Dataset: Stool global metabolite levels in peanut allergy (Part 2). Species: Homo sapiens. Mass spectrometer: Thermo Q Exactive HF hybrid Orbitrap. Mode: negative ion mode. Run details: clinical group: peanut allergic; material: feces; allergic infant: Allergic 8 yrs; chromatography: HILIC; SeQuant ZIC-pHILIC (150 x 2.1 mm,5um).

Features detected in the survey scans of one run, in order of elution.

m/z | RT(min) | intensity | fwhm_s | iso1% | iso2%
88.0392 | 4.30 | 5.5e4 | 41 | - | -
256.2364 | 4.30 | 5.0e4 | 6 | - | -
397.0041 | 4.32 | 1.8e5 | 33 | - | -
92.0576 | 4.32 | 1.5e5 | 36 | - | -
103.0663 | 4.32 | 9.9e4 | 30 | - | -
116.0709 | 4.32 | 9.8e4 | 11 | - | -
116.0426 | 4.32 | 7.0e4 | 7 | - | -
98.0238 | 4.32 | 6.9e4 | 9 | - | -
154.9978 | 4.32 | 5.3e4 | 8 | - | -
225.0769 | 4.32 | 5.2e4 | 13 | - | -
153.0315 | 4.32 | 5.0e4 | 16 | - | -
85.0283 | 4.32 | 4.8e4 | 6 | - | -
138.0190 | 4.34 | 3.1e5 | 28 | - | -
227.0557 | 4.34 | 2.7e5 | 29 | - | -
215.0492 | 4.34 | 2.6e5 | 41 | - | -
158.0816 | 4.34 | 1.8e5 | 42 | - | -
295.0820 | 4.34 | 1.0e5 | 37 | - | -
91.0389 | 4.34 | 9.3e4 | 14 | - | -
150.0966 | 4.34 | 6.9e4 | 34 | - | -
235.1704 | 4.34 | 6.3e4 | 9 | - | -
91.0701 | 4.34 | 6.0e4 | 20 | - | -
101.2823 | 4.34 | 5.1e4 | 13 | - | -
238.1195 | 4.34 | 4.7e4 | 8 | - | -
156.0787 | 4.34 | 4.6e4 | 10 | - | -
311.1138 | 4.34 | 4.0e4 | 13 | - | -
125.0350 | 4.37 | 7.2e4 | 9 | - | -
316.1268 | 4.37 | 6.7e4 | 15 | - | -
210.0767 | 4.37 | 5.7e4 | 8 | - | -
128.0834 | 4.37 | 4.7e4 | 9 | - | -
256.0823 | 4.37 | 4.7e4 | 8 | - | -
209.0453 | 4.37 | 4.6e4 | 19 | - | -
194.0453 | 4.37 | 4.1e4 | 15 | - | -
87.0442 | 4.39 | 1.2e5 | 9 | - | -
135.0730 | 4.39 | 6.5e4 | 19 | - | -
212.0925 | 4.39 | 4.6e4 | 18 | - | -
116.0790 | 4.39 | 4.3e4 | 14 | - | -
94.0287 | 4.39 | 4.2e4 | 15 | - | -
215.1396 | 4.41 | 1.0e5 | 48 | - | -
111.0191 | 4.41 | 7.1e4 | 5 | - | -
241.1192 | 4.41 | 6.5e4 | 32 | - | -
212.0561 | 4.41 | 5.0e4 | 15 | - | -
89.0385 | 4.41 | 4.7e4 | 10 | - | -
169.0500 | 4.41 | 4.0e4 | 9 | - | -
136.0481 | 4.43 | 2.1e5 | 6 | - | -
151.0228 | 4.43 | 1.1e5 | 15 | - | -
246.0077 | 4.43 | 4.7e4 | 7 | - | -
201.0399 | 4.45 | 1.3e5 | 27 | - | -
239.0558 | 4.45 | 9.6e4 | 51 | - | -
162.9026 | 4.45 | 7.3e4 | 11 | - | -
135.0155 | 4.45 | 5.9e4 | 11 | - | -
238.0718 | 4.45 | 5.6e4 | 11 | - | -
118.0578 | 4.45 | 5.6e4 | 10 | - | -
148.9937 | 4.45 | 5.4e4 | 18 | - | -
295.1186 | 4.45 | 4.4e4 | 28 | - | -
143.0340 | 4.45 | 4.2e4 | 15 | - | -
144.9748 | 4.47 | 2.2e5 | 22 | - | -
381.2283 | 4.47 | 1.1e5 | 35 | 29 | -
96.9688 | 4.47 | 1.0e5 | 30 | - | -
162.9017 | 4.47 | 8.1e4 | 9 | - | -
189.0299 | 4.47 | 7.1e4 | 32 | - | -
209.0814 | 4.47 | 5.9e4 | 9 | - | -
171.1021 | 4.47 | 5.9e4 | 63 | - | -
222.0912 | 4.47 | 5.9e4 | 14 | - | -
148.0397 | 4.47 | 5.3e4 | 9 | - | -
103.0665 | 4.47 | 5.3e4 | 9 | - | -
133.0322 | 4.47 | 5.3e4 | 8 | - | -
87.0076 | 4.47 | 5.2e4 | 34 | - | -
188.0924 | 4.47 | 5.1e4 | 9 | - | -
165.0188 | 4.47 | 4.0e4 | 16 | - | -
275.0926 | 4.49 | 1.8e5 | 22 | - | -
101.0495 | 4.49 | 1.1e5 | 14 | - | -
179.0708 | 4.49 | 9.2e4 | 25 | - | -
225.0762 | 4.49 | 7.7e4 | 28 | - | -
111.0191 | 4.49 | 7.7e4 | 9 | - | -
259.1298 | 4.49 | 7.4e4 | 16 | - | -
95.9790 | 4.49 | 5.1e4 | 22 | - | -
177.0184 | 4.49 | 4.1e4 | 8 | - | -
175.0606 | 4.54 | 1.4e5 | 39 | - | -
151.0230 | 4.54 | 1.0e5 | 16 | - | -
130.0866 | 4.54 | 8.5e4 | 18 | - | -
107.0493 | 4.54 | 6.1e4 | 21 | - | -
231.0507 | 4.54 | 5.4e4 | 16 | - | -
127.0393 | 4.54 | 5.2e4 | 20 | - | -
149.0886 | 4.54 | 5.1e4 | 8 | - | -
189.0395 | 4.56 | 1.6e5 | 11 | - | -
236.0925 | 4.56 | 7.9e4 | 25 | - | -
164.8994 | 4.56 | 5.8e4 | 12 | - | -
165.9784 | 4.56 | 5.6e4 | 22 | - | -
313.0838 | 4.56 | 5.4e4 | 9 | - | -
166.9569 | 4.56 | 5.4e4 | 34 | - | -
421.2594 | 4.56 | 4.7e4 | 15 | - | -
166.0537 | 4.58 | 2.1e5 | 47 | - | -
189.0401 | 4.58 | 1.2e5 | 20 | - | -
201.1237 | 4.58 | 7.7e4 | 10 | - | -
116.0710 | 4.58 | 6.9e4 | 9 | - | -
91.0386 | 4.58 | 6.7e4 | 8 | - | -
125.8996 | 4.58 | 6.1e4 | 15 | - | -
137.0233 | 4.58 | 5.4e4 | 8 | - | -
98.9658 | 4.58 | 4.8e4 | 6 | - | -
158.0817 | 4.60 | 1.8e5 | 26 | - | -
